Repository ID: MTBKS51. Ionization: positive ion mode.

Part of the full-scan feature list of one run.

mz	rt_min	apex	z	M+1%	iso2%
634.623	15.65	1.1e2	-	-	-
459.351	15.65	1.0e2	-	-	-
646.617	15.65	8.9e1	-	-	-
489.334	15.65	7.3e1	-	-	-
375.272	15.65	4.2e1	-	-	-
341.288	15.65	3.9e1	-	-	-
580.566	15.66	1.4e2	-	-	-
505.438	15.66	1.3e2	-	-	-
519.449	15.66	1.3e2	-	-	-
556.444	15.66	1.1e2	-	-	-
485.377	15.66	1.1e2	-	-	-
461.374	15.66	1.1e2	-	-	-
634.613	15.66	9.1e1	-	-	-
444.342	15.66	4.7e1	-	-	-
704.699	15.66	4.2e1	-	-	-
493.438	15.67	1.2e2	-	-	-
598.501	15.67	1.1e2	-	-	-
433.348	15.67	1.1e2	-	-	-
650.646	15.67	9.5e1	1	40	-
499.398	15.67	9.2e1	-	-	-
589.523	15.67	9.0e1	-	-	-
632.607	15.67	8.9e1	-	-	-
357.256	15.67	8.1e1	-	-	-
456.440	15.67	6.2e1	-	-	-
397.328	15.67	6.2e1	-	-	-
690.687	15.67	5.0e1	-	-	-
692.689	15.67	4.5e1	-	-	-
286.907	15.67	3.9e1	-	-	-
700.665	15.67	3.7e1	-	-	-
559.480	15.68	1.0e2	-	-	-
512.513	15.68	8.3e1	-	-	-
664.649	15.68	6.7e1	1	53	-
384.340	15.68	5.6e1	-	-	-
371.284	15.68	4.7e1	-	-	-
245.879	15.68	4.7e1	-	-	-
465.405	15.69	1.3e2	-	-	-
588.531	15.69	1.2e2	-	-	-
490.419	15.69	8.5e1	-	-	-
630.589	15.69	7.4e1	-	-	-
652.558	15.69	5.2e1	-	-	-
486.374	15.69	5.0e1	-	-	-
697.573	15.69	4.3e1	-	-	-
747.573	15.69	4.0e1	-	-	-
534.487	15.69	1.6e2	-	-	-
592.568	15.69	1.3e2	1	48	-
487.382	15.69	1.2e2	-	-	-
515.420	15.69	1.2e2	-	-	-
636.623	15.69	8.7e1	-	-	-
448.367	15.69	6.2e1	-	-	-
661.626	15.69	5.4e1	-	-	-
658.615	15.69	5.4e1	-	-	-
611.602	15.69	5.1e1	-	-	-
453.403	15.70	1.2e2	-	-	-
509.469	15.70	1.2e2	-	-	-
421.344	15.70	1.1e2	-	-	-
612.512	15.70	9.2e1	-	-	-
541.440	15.70	8.1e1	-	-	-
616.455	15.70	6.8e1	-	-	-
446.344	15.70	5.8e1	-	-	-
583.467	15.70	5.1e1	-	-	-
442.422	15.70	3.8e1	-	-	-
560.507	15.71	1.3e2	-	-	-
463.389	15.71	1.2e2	-	-	-
551.525	15.71	1.2e2	-	-	-
492.435	15.71	1.1e2	-	-	-
497.471	15.71	8.9e1	-	-	-
525.514	15.71	8.7e1	-	-	-
462.389	15.71	6.0e1	-	-	-
652.656	15.71	5.3e1	-	-	-
453.783	15.71	4.3e1	-	-	-
585.496	15.72	9.4e1	-	-	-
451.392	15.72	8.5e1	-	-	-
182.959	15.72	8.5e1	-	-	-
413.367	15.72	4.9e1	-	-	-
466.412	15.73	1.4e2	-	-	-
587.494	15.73	1.1e2	-	-	-
366.311	15.73	9.5e1	-	-	-
636.634	15.73	8.2e1	-	-	-
596.506	15.73	6.9e1	-	-	-
707.486	15.73	4.0e1	-	-	-
760.572	15.73	3.7e1	-	-	-
586.487	15.74	1.3e2	-	-	-
532.472	15.74	1.2e2	-	-	-
473.369	15.74	1.1e2	-	-	-
635.636	15.74	4.9e1	-	-	-
115.964	15.74	4.2e1	-	-	-
547.483	15.74	1.2e2	-	-	-
533.461	15.74	1.2e2	-	-	-
618.583	15.74	1.2e2	-	-	-
582.585	15.74	9.1e1	-	-	-
554.444	15.74	8.7e1	-	-	-
474.388	15.74	6.1e1	-	-	-
698.610	15.74	6.0e1	-	-	-
444.336	15.74	5.0e1	-	-	-
696.623	15.74	4.9e1	-	-	-
501.402	15.75	1.0e2	-	-	-
656.557	15.75	9.6e1	-	-	-
607.588	15.75	6.9e1	-	-	-
630.479	15.75	6.1e1	-	-	-
678.678	15.75	6.0e1	-	-	-
273.163	15.75	5.7e1	-	-	-
510.489	15.76	1.6e2	-	-	-
521.473	15.76	1.2e2	-	-	-
492.444	15.76	1.1e2	-	-	-
437.376	15.76	1.1e2	-	-	-
182.962	15.76	8.1e1	-	-	-
186.981	15.76	7.5e1	-	-	-
363.277	15.76	7.2e1	-	-	-
415.305	15.76	6.9e1	-	-	-
500.399	15.76	6.5e1	-	-	-
644.606	15.76	6.4e1	-	-	-
349.277	15.76	5.9e1	-	-	-
486.389	15.76	5.7e1	-	-	-
597.610	15.76	4.8e1	-	-	-
702.681	15.76	4.5e1	-	-	-
103.957	15.76	3.8e1	-	-	-
563.515	15.77	1.2e2	-	-	-
670.291	15.77	1.1e2	-	-	-
628.532	15.77	1.1e2	-	-	-
452.395	15.77	1.1e2	-	-	-
588.541	15.77	1.1e2	-	-	-
554.559	15.77	1.0e2	-	-	-
512.510	15.77	9.6e1	-	-	-
662.641	15.77	7.9e1	-	-	-
431.328	15.77	6.5e1	-	-	-
149.946	15.77	4.1e1	-	-	-
475.396	15.78	1.6e2	-	-	-
489.394	15.78	1.5e2	-	-	-
556.455	15.78	1.3e2	-	-	-
545.459	15.78	1.2e2	-	-	-
612.522	15.78	1.1e2	-	-	-
602.542	15.78	1.1e2	-	-	-
575.519	15.78	1.0e2	-	-	-
396.328	15.78	1.0e2	-	-	-
439.388	15.78	8.9e1	-	-	-
553.546	15.78	8.5e1	-	-	-
640.573	15.78	7.4e1	-	-	-
553.443	15.78	6.4e1	-	-	-
619.586	15.78	6.1e1	-	-	-
668.281	15.78	6.0e1	-	-	-
393.310	15.78	5.5e1	-	-	-
751.507	15.78	5.0e1	-	-	-
102.091	15.78	4.5e1	-	-	-
352.296	15.78	3.9e1	-	-	-
546.490	15.79	1.5e2	-	-	-
523.477	15.79	1.3e2	-	-	-
443.335	15.79	1.0e2	-	-	-
513.408	15.79	1.0e2	-	-	-
672.524	15.79	7.2e1	-	-	-
462.379	15.79	7.2e1	-	-	-
371.279	15.79	6.4e1	-	-	-
541.551	15.79	5.1e1	-	-	-
675.514	15.79	4.8e1	-	-	-
494.813	15.79	4.3e1	-	-	-
535.482	15.80	1.3e2	-	-	-
634.611	15.80	1.1e2	-	-	-
596.596	15.80	1.1e2	-	-	-
555.456	15.80	8.3e1	-	-	-
676.657	15.80	8.2e1	-	-	-
660.625	15.80	8.1e1	-	-	-
575.418	15.80	7.3e1	-	-	-
685.554	15.80	6.8e1	-	-	-
273.169	15.80	5.4e1	-	-	-
716.544	15.80	5.2e1	-	-	-
647.509	15.80	5.2e1	-	-	-
747.574	15.80	4.8e1	-	-	-
441.362	15.80	1.3e2	-	-	-
499.393	15.80	1.2e2	-	-	-
540.539	15.80	1.2e2	-	-	-
530.447	15.80	1.2e2	-	-	-
567.556	15.80	7.1e1	-	-	-
635.626	15.80	5.5e1	-	-	-
291.250	15.80	5.3e1	-	-	-
367.310	15.80	5.1e1	-	-	-
703.522	15.80	4.6e1	-	-	-
361.249	15.80	3.7e1	-	-	-
551.514	15.81	1.5e2	-	-	-
580.561	15.81	1.4e2	-	-	-
574.524	15.81	1.3e2	-	-	-
487.379	15.81	1.3e2	-	-	-
594.584	15.81	1.2e2	-	-	-
357.256	15.81	9.9e1	-	-	-
471.356	15.81	7.3e1	-	-	-
690.664	15.81	6.4e1	-	-	-
712.617	15.81	5.6e1	-	-	-
455.331	15.81	4.8e1	-	-	-
534.490	15.82	1.6e2	-	-	-
601.501	15.82	1.3e2	-	-	-
532.477	15.82	1.2e2	-	-	-
490.422	15.82	8.9e1	-	-	-
397.333	15.82	8.1e1	-	-	-
407.328	15.82	7.0e1	-	-	-
591.558	15.82	6.6e1	-	-	-
474.382	15.82	6.6e1	-	-	-
514.422	15.82	6.6e1	-	-	-
484.476	15.82	6.5e1	-	-	-
555.562	15.82	4.6e1	-	-	-
480.432	15.83	1.4e2	-	-	-
515.420	15.83	1.4e2	-	-	-
509.461	15.83	1.3e2	-	-	-
